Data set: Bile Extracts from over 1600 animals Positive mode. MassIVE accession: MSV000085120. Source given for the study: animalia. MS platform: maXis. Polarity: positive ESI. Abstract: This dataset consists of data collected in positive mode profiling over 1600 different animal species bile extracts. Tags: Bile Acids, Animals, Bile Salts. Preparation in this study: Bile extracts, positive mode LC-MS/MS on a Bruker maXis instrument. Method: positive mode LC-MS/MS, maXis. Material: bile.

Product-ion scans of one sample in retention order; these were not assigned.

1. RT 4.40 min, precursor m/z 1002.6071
999.6005   1
501.3042   1
500.3026   3
484.2918   1
483.2948   5
482.2911   15
467.2848   2
466.2825   9
465.2845   33
464.2810   100
339.2675   2
208.0646   1
201.1645   1

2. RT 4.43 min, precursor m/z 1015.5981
965.5133   4
524.2861   4
523.2911   8
522.2866   18
517.3044   3
516.2974   8
504.2783   6
500.2979   5
499.2876   6
498.2865   26
486.2676   5
483.2872   4
482.2903   17
481.2814   12
480.2768   40
466.2841   8
465.2839   29
464.2800   92
463.2682   28
462.2650   100
338.2524   4
337.2528   14

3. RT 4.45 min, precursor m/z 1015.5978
965.4993   4
524.2839   3
523.2891   8
522.2850   19
516.2997   9
504.2774   7
500.3010   5
499.2870   6
498.2866   20
486.2685   6
483.2934   4
482.2892   17
481.2822   12
480.2764   36
466.2844   9
465.2848   30
464.2808   91
463.2693   29
462.2653   100
339.2688   3
338.2518   3
337.2520   13

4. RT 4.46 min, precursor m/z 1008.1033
1000.6113   6
999.6037   11
523.2900   12
522.2842   43
517.3072   4
516.2985   9
504.2793   4
501.3017   5
500.3026   18
499.2908   5
498.2884   18
484.2936   6
483.2976   15
482.2923   45
481.2787   5
480.2753   14
467.2839   5
466.2845   13
465.2849   30
464.2813   100
463.2718   4
462.2671   14

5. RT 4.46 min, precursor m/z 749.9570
500.3053   2
483.2956   4
482.2910   12
467.2803   2
466.2832   9
465.2850   34
464.2812   100
382.2056   1
340.2686   1
339.2666   3
208.0649   2
201.1676   2
126.0241   1

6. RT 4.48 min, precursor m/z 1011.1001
1000.6062   6
999.5983   7
524.2820   6
523.2869   15
522.2867   50
517.2996   3
516.2968   14
504.2758   6
501.3068   5
500.3022   17
499.2908   5
498.2874   25
484.2941   3
483.2938   13
482.2932   47
481.2822   5
480.2767   22
466.2825   9
465.2845   30
464.2806   100
463.2684   6
462.2651   28

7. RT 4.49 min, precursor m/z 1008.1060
1000.6050   6
999.6063   11
524.2885   4
523.2863   14
522.2860   51
516.2980   10
504.2754   5
501.3075   6
500.3029   20
499.2899   4
498.2889   16
484.2939   6
483.2945   13
482.2919   46
481.2797   4
480.2785   14
467.2827   7
466.2856   14
465.2860   35
464.2813   100
463.2728   4
462.2657   14

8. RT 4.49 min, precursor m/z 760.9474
524.2813   4
523.2869   14
522.2841   46
505.2776   6
504.2745   18
500.3055   3
498.2898   4
487.2664   6
486.2646   16
483.2947   6
482.2922   16
481.2796   2
480.2781   6
466.2844   12
465.2848   31
464.2806   100
463.2693   5
462.2674   20
339.2657   3
337.2517   4
208.0669   2
184.0742   2

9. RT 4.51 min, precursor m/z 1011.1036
1000.6085   6
999.6045   11
524.2852   5
523.2883   16
522.2843   56
517.3025   4
516.2964   14
504.2735   4
501.3043   4
500.3046   18
499.2880   5
498.2858   24
484.2927   4
483.2962   14
482.2911   42
481.2780   4
480.2748   26
466.2786   9
465.2859   29
464.2813   100
463.2677   6
462.2637   27

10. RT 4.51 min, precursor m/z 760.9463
524.2832   4
523.2839   13
522.2857   43
505.2722   5
504.2750   18
500.2892   3
498.2892   3
487.2673   4
486.2660   14
483.2928   5
482.2903   15
481.2830   3
480.2747   7
467.2893   2
466.2823   8
465.2858   31
464.2812   100
463.2689   6
462.2658   19
339.2644   2
337.2545   4
201.1637   2

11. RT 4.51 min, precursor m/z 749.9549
500.3029   2
484.2914   1
483.2943   3
482.2917   12
467.2852   2
466.2825   9
465.2857   28
464.2810   100
340.2689   1
339.2675   3
215.1803   1
208.0633   2
201.1644   2
126.0236   1

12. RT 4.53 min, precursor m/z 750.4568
501.3091   1
500.2997   2
484.2876   1
483.2961   4
482.2902   12
467.2890   2
466.2821   10
465.2849   31
464.2813   100
340.2720   1
339.2680   3
288.1299   1
215.1797   1
208.0640   2
201.1637   2
175.1530   1
126.0234   2

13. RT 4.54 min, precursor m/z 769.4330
538.2790   6
523.2939   8
522.2855   28
520.2621   3
505.2783   4
504.2789   11
502.2253   7
487.2578   3
486.2638   9
483.3026   3
482.2944   14
480.2758   4
467.2729   2
466.2784   9
465.2868   31
464.2816   100
463.2710   6
462.2644   10
412.2941   2
339.2690   7
201.1681   7
126.0219   2

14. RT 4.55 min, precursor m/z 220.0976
220.0967   100
218.0822   24
202.0916   17
191.0602   10
191.0259   7
190.1252   9
190.0476   6
182.0546   6
175.0947   5
174.0953   21
174.0492   7
163.0912   8
162.0559   7
161.0544   6
152.1133   6
149.1413   5
147.1082   7
147.0343   9
145.0990   8
140.9985   6
138.9964   9
126.0295   6

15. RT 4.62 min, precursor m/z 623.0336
623.0328   100
559.0165   4
558.0161   31
541.0099   10
540.0056   98
478.9919   6
477.9874   39
475.9938   25
457.9841   7
455.9857   18
415.9719   14
413.9741   14
395.9670   5
393.9714   22
373.9669   5
352.9444   4
351.9629   8
331.9538   11
290.9282   4
289.9449   7
287.9484   5
269.9402   5

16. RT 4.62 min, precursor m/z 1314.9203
1037.5872   7
1000.6030   9
999.5894   21
908.6132   13
907.6282   14
637.3690   7
607.3023   7
523.2879   10
522.2817   25
501.3022   18
500.3069   45
498.2742   7
483.3039   17
482.2870   38
466.2880   7
465.2881   23
464.2807   100
409.3116   9
408.3114   21
408.2696   9
390.3061   9
372.2809   7

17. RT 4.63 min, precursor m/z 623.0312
623.0323   89
558.0170   34
541.0107   11
540.0067   100
478.9886   5
477.9892   40
475.9909   21
457.9834   6
455.9866   20
415.9706   13
413.9766   16
395.9663   5
393.9701   22
353.9551   6
351.9594   9
333.9497   4
331.9540   11
291.9387   4
290.9263   5
289.9431   8
287.9498   4
269.9386   5

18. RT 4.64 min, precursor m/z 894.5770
501.3094   2
500.3025   6
484.2965   1
483.2949   5
482.2925   11
467.2887   2
466.2810   8
465.2852   31
464.2804   100
464.1184   1
355.2860   1
354.2760   2
354.1715   1
340.2651   1
339.2679   4
321.2556   2
215.1778   1
208.0661   1
201.1649   1
126.0241   2

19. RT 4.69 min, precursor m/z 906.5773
501.3083   3
500.3027   9
484.2932   1
483.2966   4
482.2913   14
467.2823   1
466.2825   8
465.2852   29
464.2819   100
409.3103   1
408.3087   4
390.2985   2
373.2918   2
372.2885   7
355.2807   2
354.2775   11
354.1736   1
340.2701   1
339.2672   4
337.2522   3
208.0650   1
126.0241   1

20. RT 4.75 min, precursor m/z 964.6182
522.2875   3
504.2680   2
502.3051   1
501.3053   5
500.3007   11
483.2923   5
482.2910   19
467.2593   3
466.2838   8
465.2855   32
464.2814   100
463.2667   1
462.2717   2
430.2940   1
412.2828   2
354.2783   1
340.2654   1
339.2639   3
337.2543   1
328.1545   1
208.0663   1
126.0229   1

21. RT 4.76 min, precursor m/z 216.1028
189.1076   1
175.0621   2
174.0546   13
165.1343   1
148.0631   1
147.0623   16
146.0614   100
145.9180   1
133.1014   1
129.0549   4
128.0525   31
105.0736   1

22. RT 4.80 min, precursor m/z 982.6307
538.2454   2
522.2895   3
504.2483   2
501.3080   4
500.3003   14
498.2921   1
484.2940   2
483.2926   6
482.2910   18
480.2754   2
479.2518   2
467.2842   4
466.2844   8
465.2845   28
464.2825   100
463.2656   2
462.2731   7
447.3131   2
433.3126   2
429.2970   3
339.2687   2
208.0706   2

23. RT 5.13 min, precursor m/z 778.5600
554.2436   5
472.3161   9
471.3079   21
414.3057   5
413.2984   10
395.2944   7
390.2707   16
389.2657   80
388.2549   32
387.2494   100
371.2513   6
370.2449   26
369.2396   97
356.2937   6
351.2366   6
333.2124   10
329.2089   4
312.2010   6
311.1989   18
184.0758   19
173.0952   7
165.0961   8

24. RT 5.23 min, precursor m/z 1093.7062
609.3638   5
592.3551   5
591.3524   14
575.3478   3
574.3452   17
573.3406   46
559.3668   3
557.3336   2
556.3346   13
555.3311   35
538.3212   3
537.3179   7
433.3243   7
432.3170   10
431.3135   33
417.3281   6
416.3224   31
415.3189   100
414.3089   6
413.3050   20
398.3123   15
397.3086   50

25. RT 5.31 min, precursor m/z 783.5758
392.2869   5
391.2829   16
375.2856   8
374.2743   19
373.2705   76
358.2808   22
357.2761   99
356.2678   30
355.2607   100
340.2720   4
339.2661   18
338.2545   9
337.2525   31
321.2581   4
319.2423   5
261.1831   4
247.1703   7
215.1808   4
207.1386   4
184.0760   8
161.1324   4
135.1195   4

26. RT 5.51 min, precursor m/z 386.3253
386.3237   100
384.3112   8
370.2898   14
370.2546   11
368.2565   7
366.3088   11
328.2563   7
327.2571   33
311.2173   7
243.2290   8
225.2234   7
213.1575   10
184.0763   12
162.1080   9
147.1194   7
145.1072   11
144.1040   17
133.1037   8
123.1234   10
108.0936   7
107.0941   14
95.0890   8

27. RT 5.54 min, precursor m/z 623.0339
623.0326   83
559.0320   5
558.0147   34
541.0078   10
540.0063   100
477.9898   36
475.9910   17
455.9895   16
415.9763   15
413.9770   15
395.9675   5
393.9680   17
351.9584   9
331.9545   9
291.9394   5
289.9422   6
204.9774   6
191.1093   5
184.0742   11
166.0941   9
165.0921   60
125.9961   5

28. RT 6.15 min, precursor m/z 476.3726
476.3749   33
474.3212   43
474.2229   5
474.1735   4
473.3233   100
417.2897   3
333.1988   3
205.1221   4
185.0532   3
184.0742   17
171.1187   4
149.1357   6
145.1005   5
144.1034   9
144.0831   3
135.1196   6
133.1012   3
121.1018   5
121.0486   3
109.1037   4
107.0904   7
95.0884   3

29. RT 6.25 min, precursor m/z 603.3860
603.3840   15
601.3610   11
601.2885   3
428.3450   2
427.3506   3
427.3210   4
426.3335   3
425.3355   10
311.2028   6
289.2169   3
240.0432   3
218.0365   3
217.0329   37
200.0224   9
199.0216   100
184.0757   32
181.0136   5
180.9930   4
163.0014   13
157.0126   2
144.0681   3
109.1028   2

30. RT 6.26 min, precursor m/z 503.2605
503.2542   16
501.3569   98
501.2817   17
465.2787   12
461.2642   25
461.2278   20
342.3111   36
342.2739   14
341.3026   100
339.2707   14
327.2338   32
215.1750   10
199.0163   19
184.0748   37
180.9853   12
171.1158   11
164.0114   45
163.9886   11
133.1039   10
121.1067   19
120.9673   26
95.0902   11

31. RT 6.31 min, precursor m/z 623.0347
623.0329   68
602.0276   5
558.0137   24
541.0140   12
540.0087   74
477.9898   41
475.9928   20
457.9825   7
455.9856   11
415.9716   14
413.9716   11
393.9698   18
373.9600   4
352.9500   5
351.9529   6
331.9547   12
313.2150   7
289.9455   5
287.9458   4
185.0779   6
184.0741   100
165.0921   23

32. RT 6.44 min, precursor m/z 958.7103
526.3727   5
525.3710   30
524.3686   100
507.3602   2
506.3588   6
258.1090   1
185.0774   2
184.0741   29
104.1099   12

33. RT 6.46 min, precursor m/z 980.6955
549.3085   2
548.3541   6
547.3538   30
546.3502   100
544.3273   2
524.3734   2
489.2891   1
488.2813   11
487.2772   34
184.0742   5
105.1123   1
104.1099   18

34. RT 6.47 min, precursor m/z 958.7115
547.3502   2
546.3469   4
526.3747   5
525.3703   30
524.3681   100
524.1913   2
522.3602   1
507.3580   2
506.3554   7
488.2780   1
487.2770   3
399.3292   1
387.3518   1
367.3320   1
341.3030   2
185.0710   2
184.0738   53
104.1099   22

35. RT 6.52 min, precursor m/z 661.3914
661.3912   8
601.3162   2
599.3328   2
488.3719   1
487.3623   6
487.2756   1
486.3621   33
485.3575   100
478.3140   2
477.3213   3
476.3227   2
475.3441   2
469.3509   1
468.3474   5
468.2937   1
467.3468   16
337.2177   2
217.0362   1
199.0216   2
185.0710   2
184.0752   43
165.0828   2

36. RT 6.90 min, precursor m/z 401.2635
401.2625   22
399.3075   51
399.2581   8
399.2229   9
359.2204   5
357.2402   4
357.2044   7
357.1595   6
340.2140   5
339.2135   8
331.2232   7
321.1759   7
313.2150   10
292.9260   4
264.2636   14
185.0774   6
184.0744   100
182.0427   5
173.1335   5
161.1388   5
159.0368   4
125.0061   8

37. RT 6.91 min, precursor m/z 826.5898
826.5899   16
824.5715   8
769.5242   4
769.4681   4
768.5225   11
767.5156   27
766.5079   9
765.5012   22
764.4857   4
763.5101   3
763.4799   4
645.5320   3
645.4752   6
644.5283   11
643.5241   35
642.5115   15
641.5095   32
640.5086   5
639.5005   7
185.0780   6
184.0743   100
146.9851   12

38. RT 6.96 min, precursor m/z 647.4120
647.4148   17
645.4073   1
645.3597   1
473.3824   4
472.3831   34
471.3787   100
470.3700   2
469.3637   5
217.0329   1
199.0216   11
184.0745   31
181.0083   1
165.0951   2

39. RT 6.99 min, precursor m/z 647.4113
647.4055   12
645.3698   2
473.3802   5
472.3828   32
471.3791   100
470.3722   3
469.3643   9
217.0338   1
200.0241   1
199.0219   10
198.9914   1
185.0763   2
184.0747   36
181.0125   1
165.0936   2

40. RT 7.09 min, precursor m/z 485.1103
485.1113   100
431.2336   5
376.1754   8
375.1696   49
375.1094   3
320.1104   11
320.0638   4
319.1085   47
301.0591   7
299.0550   4
263.0471   16
247.1993   3
237.2191   4
228.0234   4
227.0424   4
226.0505   4
225.0490   10
225.0199   4
223.0562   4
223.0295   4
191.1525   3
184.0740   17

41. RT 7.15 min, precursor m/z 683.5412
681.3257   1
627.3576   3
627.3099   1
503.3720   6
478.3352   1
355.2756   2
355.2227   9
354.2650   17
353.2645   100
352.2542   1
351.2283   5
351.1881   1
185.0801   2
184.0745   51
165.0935   2
146.9848   2
125.0007   2
104.1099   2

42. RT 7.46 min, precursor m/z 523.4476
486.2722   2
386.2325   1
341.2993   2
341.2758   2
275.2305   3
274.2211   14
273.2180   100
271.2040   1
258.1087   1
251.2488   2
199.0143   2
185.0790   2
184.0745   57
177.1615   1
166.0756   1
165.0948   2
163.0233   1
148.0044   3
124.9989   2
104.1109   7
97.0789   1
96.0666   1

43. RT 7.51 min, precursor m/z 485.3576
485.3579   100
483.4225   6
483.3770   2
483.3350   1
482.4305   5
482.3242   1
439.3353   1
357.1927   1
283.2619   1
263.2405   1
260.1521   1
230.0742   1
218.2094   1
217.1454   1
216.1388   4
211.1513   1
204.1318   1
200.1921   1
185.0781   2
184.0731   10
139.1089   1
119.0534   1

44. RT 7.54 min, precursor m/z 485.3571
485.3578   100
483.4379   12
483.3216   7
482.4275   15
469.2598   5
374.3070   5
341.2823   5
283.2644   5
229.2263   4
228.2290   4
218.0888   5
216.1423   7
204.1442   5
185.0814   7
184.0749   43
174.0611   4
124.9993   5

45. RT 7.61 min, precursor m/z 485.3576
485.3582   100
483.3318   2
482.4641   1
482.4379   1
478.3691   1
468.3462   2
467.3423   3
467.2890   1
424.2375   1
341.2567   1
228.2251   1
216.1288   1
192.1442   1
184.0725   14
181.0654   1

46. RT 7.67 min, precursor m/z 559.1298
559.1307   100
557.3573   2
415.2740   2
357.0640   2
356.0822   2
355.0715   2
335.1682   2
301.0599   2
288.0958   2
287.0117   3
246.0776   2
245.0661   2
241.2040   2
226.0582   2
225.0533   3
223.0648   2
212.1537   2
205.1231   2
185.0814   2
184.0771   11
165.0914   6
118.9718   2

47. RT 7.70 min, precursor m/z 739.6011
695.4516   2
682.5047   1
681.5005   1
681.4206   1
571.4658   2
557.4202   1
557.3654   1
384.2611   2
383.2967   1
383.2539   6
383.1909   2
382.2988   12
382.2464   2
381.2965   57
381.1985   3
187.0816   2
186.0783   12
185.0777   13
185.0440   2
184.0745   100
184.0152   2
146.9854   3

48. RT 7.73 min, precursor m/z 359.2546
359.2520   100
341.2937   7
317.2025   8
175.1497   5
161.1451   4
137.1022   5
123.1185   6
106.0567   5
97.1045   5
95.0863   6
95.0645   5

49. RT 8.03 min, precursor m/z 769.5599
769.5590   1
760.5848   3
759.5703   5
758.5701   11
756.5568   2
755.5465   1
754.5309   3
723.4837   2
722.4790   3
721.4792   6
709.4807   2
695.4573   2
599.4919   2
598.4905   2
597.4803   6
576.5065   1
575.5046   1
196.0734   1
186.0772   1
185.0785   6
184.0738   100
146.9825   10

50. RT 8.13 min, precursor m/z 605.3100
605.3105   89
566.2766   2
565.2782   11
564.2681   40
564.1099   1
563.2663   100
545.2622   1
505.2619   2
504.2588   4
503.2093   1
491.2465   2
490.2334   2
431.3781   4
431.2209   1
205.1257   1
184.0712   3
166.0978   5
165.0935   70
165.0584   5
141.0183   2
137.0984   4
111.1199   2

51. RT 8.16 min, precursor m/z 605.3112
605.3116   62
565.2725   7
564.2662   27
563.3833   1
563.2645   69
504.2481   3
503.2413   2
457.1575   1
445.2215   2
431.3832   4
430.3693   2
304.1316   1
184.0763   7
184.0492   3
166.0980   7
165.0929   100
153.0954   1
141.0203   4
137.0983   2
111.1204   2
109.1005   1
104.1074   2

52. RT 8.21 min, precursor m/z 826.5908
826.5933   9
824.5765   3
824.5118   1
808.5436   1
806.5477   2
769.5214   3
768.5254   7
767.5219   17
766.5078   3
765.6085   1
765.5051   4
645.5308   3
644.5291   9
643.5253   27
642.5125   3
641.5013   8
640.5030   2
483.2296   1
186.0779   1
185.0759   7
184.0739   100
146.9833   8

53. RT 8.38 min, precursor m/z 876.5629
814.5144   4
809.5821   20
809.4917   4
808.5809   33
807.5756   5
806.5599   11
806.5001   4
794.5554   3
750.4978   12
749.4993   25
690.5114   4
626.5046   7
625.5080   21
624.4923   6
623.4936   6
604.5369   6
603.5317   4
264.2620   7
185.0748   6
184.0734   100
164.9974   4
146.9843   49

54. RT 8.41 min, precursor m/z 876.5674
810.5995   7
810.5741   6
809.5807   16
808.5762   40
807.5632   7
806.5763   5
750.5151   12
749.5055   15
691.5052   5
626.5244   11
626.4556   4
625.5173   17
625.4615   8
623.4997   6
603.5245   9
305.9737   5
186.0821   6
185.0788   5
184.0753   100
184.0224   4
164.9972   6
146.9822   33

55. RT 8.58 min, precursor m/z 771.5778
769.5455   1
768.5570   2
762.5884   2
761.5900   6
760.5829   13
724.4942   3
723.4919   6
709.4688   1
600.5019   2
599.4984   5
577.5120   2
185.0771   4
184.0745   100
146.9836   6

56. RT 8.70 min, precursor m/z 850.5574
794.4806   8
793.4681   12
789.5085   7
784.5811   16
783.5717   61
782.5674   99
725.4896   7
724.4958   24
723.4928   51
670.4924   9
669.4889   18
665.5001   10
663.4868   7
601.5164   8
600.5060   22
599.4973   44
578.5220   10
577.5291   17
265.2581   7
184.0775   58
184.0410   6
146.9831   100

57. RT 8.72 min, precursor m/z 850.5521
794.4967   5
793.4756   10
793.4183   5
790.5034   6
784.5773   12
783.5742   35
782.5688   92
782.4241   6
724.4966   21
723.4863   52
670.4780   6
669.4932   26
665.5115   11
601.4974   6
600.4993   19
599.5026   50
578.5250   11
577.5186   36
184.0724   56
164.9942   8
147.9866   6
146.9835   100

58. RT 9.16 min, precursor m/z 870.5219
804.5195   11
803.5359   53
802.5399   94
745.4683   9
744.4697   42
744.4158   16
743.4707   71
743.3979   16
743.3458   6
621.4774   9
620.4733   38
620.3652   5
619.4688   100
619.3304   8
598.4664   9
597.4926   15
487.2176   6
313.2762   11
184.0754   48
184.0462   6
164.9902   10
146.9849   80

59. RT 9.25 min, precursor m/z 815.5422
769.4831   7
769.3983   2
757.4883   2
744.4622   5
743.4562   5
647.4299   2
646.4908   5
645.4883   15
645.4080   3
633.4744   7
620.4779   3
619.4730   9
611.4918   3
597.4857   3
220.0398   3
214.0801   2
186.0797   3
185.0720   3
184.0736   100
164.9773   2
146.9839   19
111.0792   2

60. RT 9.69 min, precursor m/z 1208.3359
831.5460   23
830.5677   52
829.5624   11
828.5541   16
828.5160   11
808.5705   11
806.5599   14
805.5531   56
804.5562   100
804.4568   22
783.5679   12
771.4830   12
769.4650   15
746.4756   13
746.4373   10
745.4870   34
745.4092   10
647.4915   8
622.4951   10
621.4902   25
184.0729   60
146.9818   10
